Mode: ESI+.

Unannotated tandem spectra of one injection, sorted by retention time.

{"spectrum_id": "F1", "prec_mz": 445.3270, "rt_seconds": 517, "msms": [[91.0590,0.82],[93.0751,0.69],[95.0882,0.52],[105.0746,1.00],[107.0902,0.58],[119.0899,0.56],[131.0907,0.65],[133.1058,0.60],[143.0907,0.73],[145.1068,0.90],[155.0907,0.56],[157.1068,0.60],[183.1233,0.56],[185.1405,0.50]]}

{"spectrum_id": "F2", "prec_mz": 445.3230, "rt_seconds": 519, "msms": [[91.0602,0.53],[93.0742,0.43],[95.0896,0.36],[105.0751,1.00],[119.0920,0.32],[131.0907,0.51],[133.1066,0.33],[143.0915,0.54],[145.1076,0.76],[157.1055,0.38],[159.1226,0.36],[169.1075,0.39],[183.1231,0.40],[195.1247,0.33]]}

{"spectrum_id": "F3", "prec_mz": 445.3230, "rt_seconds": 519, "msms": [[91.0580,0.65],[93.0734,0.60],[95.0887,0.50],[105.0746,1.00],[119.0913,0.63],[131.0908,0.52],[133.1071,0.52],[143.0899,0.62],[145.1069,0.88],[159.1241,0.40],[169.1078,0.46],[183.1227,0.45],[185.1399,0.49],[209.1398,0.52]]}

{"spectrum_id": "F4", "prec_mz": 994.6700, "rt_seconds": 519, "msms": [[86.1007,0.29],[199.1890,0.36],[201.1329,0.25],[227.1822,0.50],[229.1263,0.19],[283.2097,0.16],[310.2124,0.43],[328.1924,0.30],[328.2238,0.57],[423.2943,0.26],[441.2948,1.00],[442.3126,0.16],[554.3845,0.25],[685.4717,0.17]]}

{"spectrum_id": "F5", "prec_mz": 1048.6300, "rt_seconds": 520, "msms": [[409.2357,0.02],[481.2212,0.01],[612.3209,0.02],[725.4057,0.06],[726.4035,0.02],[732.4479,0.03],[733.4642,0.01],[804.4374,0.06],[805.4373,0.02],[822.4536,0.02],[935.5383,0.05],[936.5399,0.02],[976.6222,0.02],[1048.6268,1.00]]}

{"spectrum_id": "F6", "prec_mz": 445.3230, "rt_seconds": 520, "msms": [[91.0593,0.60],[93.0750,0.53],[95.0896,0.45],[105.0753,1.00],[107.0885,0.49],[119.0905,0.44],[131.0914,0.99],[133.1058,0.58],[143.0900,0.70],[145.1060,0.83],[157.1068,0.45],[171.1221,0.53],[183.1235,0.51],[195.1230,0.44]]}

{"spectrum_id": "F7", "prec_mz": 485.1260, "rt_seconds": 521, "msms": [[126.0658,0.06],[132.0547,0.13],[136.0833,0.07],[152.1235,0.08],[171.1170,0.16],[172.0697,0.06],[186.1197,0.23],[187.1015,0.08],[259.1137,0.07],[265.7059,0.23],[294.1467,0.11],[396.0963,0.09],[426.8042,0.06],[485.1273,1.00]]}

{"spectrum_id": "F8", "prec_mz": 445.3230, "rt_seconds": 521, "msms": [[91.0604,0.49],[93.0744,0.51],[105.0750,0.95],[107.0911,0.40],[117.0745,0.43],[131.0919,0.40],[143.0904,0.44],[145.1060,1.00],[157.1077,0.39],[159.1247,0.38],[169.1069,0.43],[171.1219,0.57],[183.1239,0.38],[195.1225,0.60]]}

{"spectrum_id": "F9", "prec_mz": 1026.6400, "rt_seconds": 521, "msms": [[86.0996,0.33],[201.1326,0.42],[217.1446,0.74],[229.1245,0.40],[245.1403,0.63],[324.2251,0.82],[328.1988,0.56],[342.2377,1.00],[344.2117,0.28],[360.1716,0.25],[413.2346,0.24],[455.2722,0.24],[459.2437,0.54],[703.4233,0.23]]}

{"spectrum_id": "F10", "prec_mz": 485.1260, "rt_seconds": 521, "msms": [[91.0589,0.05],[110.0731,0.05],[131.0775,0.05],[143.0988,0.04],[156.0820,0.05],[219.1864,0.04],[265.0688,0.04],[307.1951,0.07],[416.0680,0.04],[418.1358,0.04],[430.3162,0.05],[443.2149,0.05],[468.2303,0.07],[485.1281,1.00]]}

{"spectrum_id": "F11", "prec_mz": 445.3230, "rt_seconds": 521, "msms": [[91.0592,0.92],[93.0745,0.86],[105.0738,0.79],[107.0902,0.60],[119.0908,0.86],[131.0916,0.83],[133.1066,0.54],[143.0899,0.90],[145.1076,1.00],[147.1226,0.55],[157.1055,0.84],[183.1225,0.56],[195.1248,0.57],[324.9941,0.65]]}

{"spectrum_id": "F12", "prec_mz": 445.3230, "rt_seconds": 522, "msms": [[73.0501,0.64],[91.0588,0.55],[93.0753,0.62],[105.0752,1.00],[107.0915,0.65],[119.0903,0.61],[131.0897,0.91],[133.1068,0.78],[143.0933,0.70],[145.1073,0.69],[147.0711,0.70],[171.1238,0.53],[207.0424,0.58],[324.9948,0.56]]}

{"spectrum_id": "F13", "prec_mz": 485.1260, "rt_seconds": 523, "msms": [[82.0662,0.02],[84.0874,0.02],[96.0516,0.02],[141.0796,0.02],[205.1095,0.04],[215.1273,0.02],[227.9664,0.04],[261.0169,0.03],[281.1094,0.02],[302.9097,0.03],[349.2879,0.02],[402.9307,0.02],[442.0800,0.02],[485.1270,1.00]]}

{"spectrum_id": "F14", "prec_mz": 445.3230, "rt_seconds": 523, "msms": [[91.0585,0.85],[93.0728,0.52],[95.0899,0.48],[105.0751,1.00],[119.0915,0.65],[131.0925,0.54],[133.1067,0.63],[143.0899,0.72],[145.1070,1.00],[147.0714,0.87],[155.0900,0.47],[169.1066,0.53],[195.1227,0.44],[207.0390,0.68]]}

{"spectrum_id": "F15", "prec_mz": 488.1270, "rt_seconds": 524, "msms": [[86.0988,0.51],[91.0530,0.20],[93.0792,0.19],[105.0709,0.51],[154.1257,0.18],[161.0951,0.35],[201.1318,0.17],[237.1726,0.17],[266.9667,0.52],[296.1993,0.58],[376.1077,0.26],[406.1252,0.96],[416.8480,0.22],[488.1304,1.00]]}

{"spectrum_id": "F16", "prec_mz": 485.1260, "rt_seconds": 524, "msms": [[81.0772,0.03],[86.1009,0.10],[115.0643,0.02],[132.1123,0.02],[154.1253,0.03],[179.1268,0.05],[195.1220,0.02],[199.1927,0.05],[201.1323,0.03],[201.9080,0.02],[209.1099,0.06],[272.1411,0.06],[295.1859,0.02],[485.1259,1.00]]}

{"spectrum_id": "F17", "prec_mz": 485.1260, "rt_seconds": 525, "msms": [[79.0618,0.20],[86.0997,0.22],[117.0760,0.16],[119.0898,0.13],[154.1690,0.26],[201.1288,0.20],[220.1863,0.14],[225.1718,0.15],[227.1827,0.41],[324.1858,0.16],[331.2416,0.14],[378.0600,0.12],[467.2628,0.13],[485.1270,1.00]]}

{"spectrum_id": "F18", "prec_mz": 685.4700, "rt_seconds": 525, "msms": [[86.1018,0.61],[154.1619,0.12],[185.1717,0.10],[199.1861,1.00],[200.1886,0.14],[201.1303,0.58],[215.1101,0.19],[227.1827,0.70],[228.1888,0.07],[229.1253,0.18],[245.1831,0.09],[328.1937,0.22],[342.2137,0.16],[392.1156,0.09]]}

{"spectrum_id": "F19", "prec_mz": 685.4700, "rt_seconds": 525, "msms": [[86.1009,0.62],[87.1039,0.08],[183.1190,0.09],[185.1742,0.10],[199.1890,1.00],[200.1925,0.09],[201.1315,0.52],[215.1086,0.11],[227.1821,0.61],[229.1244,0.23],[245.1972,0.13],[267.2532,0.11],[296.2016,0.17],[328.2015,0.23]]}

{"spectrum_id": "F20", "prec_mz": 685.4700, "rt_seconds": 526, "msms": [[86.1010,0.85],[169.1003,0.09],[183.1204,0.17],[185.1715,0.12],[199.1892,1.00],[200.1898,0.16],[201.1319,0.45],[213.1626,0.09],[227.1836,0.76],[229.1304,0.24],[281.2310,0.07],[328.1972,0.35],[342.2133,0.09],[441.2921,0.09]]}

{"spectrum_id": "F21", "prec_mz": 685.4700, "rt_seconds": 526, "msms": [[86.1014,0.62],[183.1201,0.14],[185.1706,0.15],[199.1887,1.00],[200.1906,0.13],[201.1315,0.48],[202.1348,0.11],[213.1672,0.14],[215.1097,0.16],[227.1838,0.63],[229.1250,0.13],[328.1957,0.20],[342.2138,0.09],[406.1194,0.10]]}

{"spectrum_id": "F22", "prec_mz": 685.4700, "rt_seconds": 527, "msms": [[86.1001,0.63],[183.1211,0.08],[185.1755,0.15],[199.1875,1.00],[200.1879,0.21],[201.1308,0.80],[213.1645,0.07],[227.1838,0.67],[229.1233,0.23],[245.1916,0.11],[267.2434,0.12],[328.1938,0.32],[342.2101,0.12],[406.1212,0.09]]}

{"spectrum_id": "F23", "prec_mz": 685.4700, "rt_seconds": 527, "msms": [[86.0996,0.81],[154.1549,0.07],[185.1742,0.17],[199.1882,1.00],[200.1898,0.15],[201.1308,0.36],[213.1653,0.13],[215.1101,0.09],[227.1841,0.52],[229.1292,0.12],[245.1933,0.10],[267.2509,0.09],[328.1952,0.22],[390.0842,0.07]]}

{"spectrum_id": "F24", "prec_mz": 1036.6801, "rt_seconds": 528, "msms": [[86.1009,0.67],[199.1877,0.48],[201.1306,0.44],[227.1829,0.66],[229.1262,0.31],[328.1970,0.42],[342.2141,0.35],[352.2224,0.45],[370.2341,0.38],[441.2845,0.51],[465.3096,1.00],[483.3221,0.40],[578.3973,0.35],[685.4684,0.34]]}

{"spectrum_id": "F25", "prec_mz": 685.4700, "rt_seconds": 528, "msms": [[86.1005,0.82],[183.1193,0.12],[185.1707,0.23],[199.1879,1.00],[200.1901,0.10],[201.1297,0.50],[215.1048,0.11],[227.1822,0.93],[228.1853,0.10],[229.1241,0.20],[267.2480,0.17],[328.2001,0.19],[395.2789,0.09],[441.2819,0.12]]}

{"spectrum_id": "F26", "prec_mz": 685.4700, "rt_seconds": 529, "msms": [[86.1017,0.84],[183.1140,0.21],[185.1692,0.32],[199.1864,1.00],[200.1892,0.14],[201.1315,0.61],[215.1093,0.20],[227.1824,0.68],[229.1142,0.13],[229.1216,0.11],[229.1314,0.16],[245.1984,0.13],[328.1986,0.29],[342.2132,0.12]]}

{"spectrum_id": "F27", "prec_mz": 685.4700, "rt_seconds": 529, "msms": [[86.0998,0.58],[87.1047,0.07],[183.1212,0.12],[185.1696,0.18],[199.1872,1.00],[200.1864,0.08],[201.1325,0.29],[215.1087,0.11],[227.1825,0.46],[229.1243,0.22],[296.2158,0.08],[328.2022,0.14],[342.2162,0.11],[500.0765,0.08]]}

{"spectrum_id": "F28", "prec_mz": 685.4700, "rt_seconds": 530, "msms": [[86.1007,0.71],[183.1190,0.11],[185.1734,0.29],[199.1884,1.00],[200.1940,0.14],[201.1282,0.61],[227.1814,0.88],[229.1298,0.25],[296.1982,0.13],[326.2524,0.11],[328.2046,0.27],[360.2245,0.14],[406.1183,0.23],[573.0810,0.13]]}

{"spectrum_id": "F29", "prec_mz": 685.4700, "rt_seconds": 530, "msms": [[86.1005,0.33],[155.1262,0.13],[183.1224,0.18],[199.1891,0.98],[200.1925,0.15],[201.1313,0.55],[227.1847,1.00],[229.1306,0.24],[328.1965,0.35],[342.2129,0.15],[390.0887,0.12],[395.2603,0.17],[406.1213,0.15],[614.1046,0.18]]}

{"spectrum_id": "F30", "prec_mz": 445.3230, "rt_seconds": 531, "msms": [[91.0593,0.72],[93.0741,0.49],[95.0907,0.37],[105.0746,1.00],[107.0903,0.55],[119.0903,0.43],[131.0894,0.68],[133.1077,0.35],[143.0907,0.36],[145.1060,0.67],[159.1214,0.48],[171.1235,0.45],[183.1210,0.41],[197.1419,0.34]]}

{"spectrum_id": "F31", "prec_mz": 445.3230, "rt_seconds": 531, "msms": [[91.0589,0.72],[93.0753,0.73],[105.0746,0.87],[107.0889,0.59],[117.0748,0.39],[119.0913,0.70],[131.0895,1.00],[133.1064,0.43],[143.0923,0.82],[145.1056,0.90],[157.1089,0.49],[169.1067,0.59],[171.1228,0.42],[183.1232,0.37]]}

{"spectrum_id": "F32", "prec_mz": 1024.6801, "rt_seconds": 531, "msms": [[86.1006,0.62],[199.1870,0.84],[201.1310,0.42],[227.1844,0.87],[229.1264,0.48],[245.1950,0.49],[330.1784,1.00],[338.2399,1.00],[356.2554,0.67],[425.2503,0.45],[443.2621,0.96],[451.3341,0.41],[469.3359,0.56],[687.4502,0.72]]}

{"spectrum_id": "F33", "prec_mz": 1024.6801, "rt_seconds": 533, "msms": [[86.1008,0.72],[199.1878,0.52],[201.1303,0.36],[227.1825,0.75],[245.1922,0.50],[312.1650,0.39],[330.1742,0.68],[338.2418,1.00],[356.2566,0.74],[425.2540,0.37],[443.2608,0.97],[451.3238,0.39],[469.3333,0.41],[687.4460,0.46]]}

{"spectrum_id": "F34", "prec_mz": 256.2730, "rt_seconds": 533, "msms": [[57.0724,0.14],[71.0483,0.15],[74.0651,0.38],[83.0917,0.10],[88.0799,1.00],[102.0935,1.00],[105.0768,0.16],[116.1113,0.65],[117.0757,0.10],[137.0891,0.14],[142.0647,0.09],[160.1243,0.07],[209.1424,0.08],[220.9161,0.42]]}

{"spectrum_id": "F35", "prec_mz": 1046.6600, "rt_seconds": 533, "msms": [[393.2567,0.02],[465.2464,0.02],[596.3421,0.02],[709.4272,0.06],[710.4310,0.02],[730.4902,0.03],[802.4779,0.06],[803.4796,0.02],[820.4910,0.02],[933.5786,0.05],[934.5798,0.02],[935.5372,0.01],[1002.6271,0.03],[1046.6639,1.00]]}

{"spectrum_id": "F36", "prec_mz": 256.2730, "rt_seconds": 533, "msms": [[69.0768,0.13],[71.0522,0.12],[71.0894,0.17],[74.0630,0.17],[77.0418,0.11],[85.1054,0.12],[88.0793,1.00],[93.0724,0.14],[97.1088,0.20],[100.0804,0.11],[102.0965,0.34],[116.1143,0.36],[185.1972,0.21],[256.2757,0.31]]}

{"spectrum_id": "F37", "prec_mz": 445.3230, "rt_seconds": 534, "msms": [[91.0585,0.75],[93.0742,0.71],[95.0902,0.44],[105.0756,1.00],[107.0892,0.62],[117.0740,0.49],[119.0910,0.70],[131.0918,0.54],[133.1062,0.49],[143.0918,0.71],[145.1050,0.55],[157.1082,0.56],[159.1218,0.46],[195.1234,0.44]]}

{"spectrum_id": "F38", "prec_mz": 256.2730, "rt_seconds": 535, "msms": [[71.0519,0.15],[71.0900,0.10],[74.0647,0.45],[77.0423,0.11],[81.0709,0.07],[83.0906,0.15],[88.0789,1.00],[95.0880,0.29],[102.0964,0.83],[105.0676,0.14],[107.0905,0.10],[130.1321,0.09],[210.9699,0.10],[256.2716,0.41]]}

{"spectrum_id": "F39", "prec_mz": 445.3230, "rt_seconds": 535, "msms": [[91.0588,0.62],[93.0734,0.73],[105.0743,1.00],[107.0889,0.40],[117.0733,0.46],[119.0914,0.47],[131.0897,0.63],[143.0913,0.76],[145.1073,0.84],[155.0912,0.52],[159.1234,0.51],[169.1064,0.50],[183.1241,0.38],[195.1246,0.40]]}

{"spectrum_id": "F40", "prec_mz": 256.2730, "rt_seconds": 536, "msms": [[67.0583,0.09],[69.0700,0.08],[74.0655,0.08],[88.0789,1.00],[89.0884,0.08],[91.0603,0.14],[102.0893,0.49],[102.0977,0.19],[116.1118,0.14],[117.0733,0.09],[130.1174,0.12],[147.1165,0.09],[200.9112,0.08],[256.2750,0.51]]}

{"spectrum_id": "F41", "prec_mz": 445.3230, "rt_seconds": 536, "msms": [[91.0590,0.52],[93.0736,0.35],[105.0745,1.00],[119.0917,0.54],[129.0745,0.32],[131.0912,0.45],[133.1063,0.29],[143.0915,0.54],[145.1061,0.64],[155.0915,0.28],[157.1079,0.49],[169.1077,0.33],[185.1368,0.31],[209.1395,0.28]]}

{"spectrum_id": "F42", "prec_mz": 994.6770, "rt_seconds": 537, "msms": [[86.1003,0.62],[199.1876,0.62],[201.1326,0.33],[227.1821,1.00],[229.1266,0.29],[245.1971,0.24],[283.2132,0.24],[310.2109,0.44],[328.1921,0.24],[328.2183,0.85],[342.2179,0.59],[423.2980,0.49],[441.2963,0.78],[554.3989,0.20]]}

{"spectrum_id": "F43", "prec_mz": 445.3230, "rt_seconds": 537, "msms": [[91.0586,0.74],[93.0747,0.56],[95.0897,0.38],[105.0746,1.00],[119.0902,0.46],[131.0917,0.57],[143.0913,0.58],[145.1072,0.81],[157.1071,0.45],[159.1227,0.47],[169.1085,0.32],[183.1227,0.40],[185.1371,0.43],[197.1405,0.31]]}

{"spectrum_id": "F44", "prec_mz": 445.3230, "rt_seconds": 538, "msms": [[91.0590,0.82],[93.0733,0.66],[95.0885,0.56],[105.0752,1.00],[107.0907,0.58],[119.0903,0.71],[131.0914,0.79],[133.1062,0.46],[143.0916,0.53],[145.1068,0.79],[155.0914,0.60],[169.1103,0.54],[183.1241,0.54],[195.1246,0.56]]}

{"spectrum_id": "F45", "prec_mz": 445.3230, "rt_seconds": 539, "msms": [[91.0588,0.54],[93.0742,0.73],[95.0908,0.42],[105.0753,1.00],[107.0909,0.55],[119.0916,0.50],[131.0916,0.65],[133.1074,0.47],[143.0915,0.57],[145.1068,0.87],[183.1225,0.51],[185.1378,0.43],[195.1225,0.51],[197.1384,0.43]]}

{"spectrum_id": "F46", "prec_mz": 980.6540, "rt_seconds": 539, "msms": [[86.1005,0.33],[199.1864,0.36],[201.1315,0.27],[227.1832,0.52],[229.1254,0.26],[231.1782,0.14],[310.2104,0.44],[328.2128,1.00],[342.2138,0.18],[423.2973,0.27],[441.2984,0.55],[442.3036,0.19],[554.3975,0.12],[671.4567,0.17]]}

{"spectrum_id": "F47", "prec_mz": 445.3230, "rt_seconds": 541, "msms": [[91.0586,0.54],[93.0751,0.61],[105.0739,0.95],[107.0907,0.46],[119.0906,0.50],[131.0914,0.64],[133.1064,0.44],[143.0891,0.75],[145.1057,1.00],[157.1077,0.50],[159.1238,0.53],[171.1227,0.51],[195.1229,0.52],[197.1401,0.50]]}

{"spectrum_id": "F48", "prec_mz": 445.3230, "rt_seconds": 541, "msms": [[91.0588,0.73],[93.0735,0.55],[95.0900,0.47],[105.0754,0.79],[107.0890,0.47],[117.0754,0.48],[119.0902,0.71],[131.0912,0.80],[143.0894,0.71],[145.1064,1.00],[155.0923,0.53],[169.1070,0.51],[183.1225,0.51],[185.1411,0.50]]}

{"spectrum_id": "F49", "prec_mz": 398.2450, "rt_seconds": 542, "msms": [[93.0377,0.02],[121.0334,0.12],[149.0293,1.00],[150.0328,0.07],[164.0751,0.01],[224.0794,0.03],[239.1018,0.01],[240.1098,0.11],[250.0953,0.01],[252.0740,0.05],[266.0905,0.09],[267.0955,0.02],[268.1041,0.02],[296.1386,0.02]]}

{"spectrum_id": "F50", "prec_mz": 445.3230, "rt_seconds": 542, "msms": [[91.0588,0.93],[93.0750,0.77],[105.0739,1.00],[107.0902,0.47],[117.0740,0.42],[119.0913,0.59],[129.0737,0.45],[131.0904,0.68],[143.0902,0.42],[145.1078,0.80],[157.1069,0.52],[169.1076,0.40],[181.1074,0.52],[195.1258,0.44]]}

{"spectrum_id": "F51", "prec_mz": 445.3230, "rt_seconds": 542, "msms": [[91.0583,0.48],[93.0743,0.60],[105.0746,1.00],[119.0905,0.52],[131.0909,0.40],[143.0912,0.48],[145.1069,0.92],[155.0928,0.38],[157.1049,0.30],[159.1249,0.32],[183.1242,0.38],[195.1215,0.38],[197.1398,0.30],[223.1561,0.36]]}

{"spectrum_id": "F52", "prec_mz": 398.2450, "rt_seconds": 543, "msms": [[93.0367,0.03],[121.0336,0.11],[149.0293,1.00],[150.0324,0.08],[224.0774,0.03],[225.0651,0.01],[240.1106,0.13],[241.1132,0.01],[250.0943,0.02],[252.0749,0.04],[266.0899,0.08],[267.0965,0.03],[268.1039,0.03],[296.1376,0.03]]}

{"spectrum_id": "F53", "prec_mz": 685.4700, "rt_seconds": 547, "msms": [[86.0987,0.68],[129.0703,0.09],[199.1886,1.00],[200.1900,0.15],[201.1312,0.63],[213.1711,0.11],[227.1837,0.60],[229.1235,0.14],[230.1323,0.11],[267.2300,0.14],[267.2622,0.14],[328.1978,0.18],[342.2061,0.09],[462.3133,0.09]]}

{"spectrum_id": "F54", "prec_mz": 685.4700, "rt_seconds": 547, "msms": [[72.0859,0.16],[86.1003,0.91],[185.1730,0.15],[199.1875,1.00],[200.1885,0.18],[201.1281,0.47],[213.1697,0.11],[227.1808,0.95],[245.1914,0.17],[245.2065,0.12],[267.2498,0.17],[328.1953,0.22],[444.2755,0.15],[564.4205,0.23]]}

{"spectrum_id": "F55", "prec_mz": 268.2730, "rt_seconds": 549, "msms": [[79.0561,0.01],[84.0840,0.07],[85.1066,0.01],[86.1008,0.80],[87.1047,0.07],[95.0883,0.03],[105.0747,0.02],[112.0754,0.02],[127.1070,0.02],[140.1133,0.03],[142.1253,0.03],[156.1468,0.07],[170.1529,0.01],[268.2726,1.00]]}

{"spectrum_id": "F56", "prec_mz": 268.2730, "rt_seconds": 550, "msms": [[69.0735,0.03],[79.0612,0.01],[81.0780,0.01],[84.0852,0.02],[86.1009,0.94],[87.1033,0.07],[109.0940,0.01],[112.0805,0.05],[140.1163,0.01],[142.1294,0.05],[156.1440,0.05],[157.1480,0.01],[170.1647,0.02],[268.2731,1.00]]}

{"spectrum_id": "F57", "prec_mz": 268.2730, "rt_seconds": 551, "msms": [[67.0591,0.01],[70.0736,0.02],[84.0860,0.02],[86.1004,0.77],[87.1029,0.05],[97.1042,0.02],[112.0804,0.04],[140.1156,0.04],[142.1280,0.03],[155.0911,0.01],[156.1452,0.01],[170.1591,0.02],[183.1259,0.01],[268.2724,1.00]]}

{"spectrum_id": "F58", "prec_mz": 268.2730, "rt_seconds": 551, "msms": [[69.0733,0.03],[84.0847,0.03],[85.0643,0.02],[86.1005,0.81],[87.1045,0.04],[127.1026,0.01],[140.1125,0.04],[141.1170,0.02],[142.1271,0.03],[154.1308,0.01],[156.0932,0.01],[156.1450,0.02],[222.9453,0.02],[268.2713,1.00]]}

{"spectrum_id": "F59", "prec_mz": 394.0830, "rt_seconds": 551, "msms": [[168.9704,0.12],[169.9774,0.12],[206.9996,0.14],[209.1187,0.15],[220.9941,0.24],[222.9532,0.13],[251.9547,0.21],[252.9617,0.26],[291.9760,0.21],[292.9832,1.00],[293.9888,0.33],[305.9922,0.46],[376.0734,0.93],[377.0779,0.15]]}

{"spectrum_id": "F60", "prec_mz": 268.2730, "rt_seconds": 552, "msms": [[77.0360,0.03],[81.0738,0.03],[84.0843,0.10],[86.1013,0.99],[87.1041,0.03],[91.0623,0.02],[95.0881,0.04],[105.0724,0.03],[141.0744,0.02],[142.1250,0.03],[148.0934,0.02],[156.1437,0.11],[157.9773,0.03],[268.2722,1.00]]}
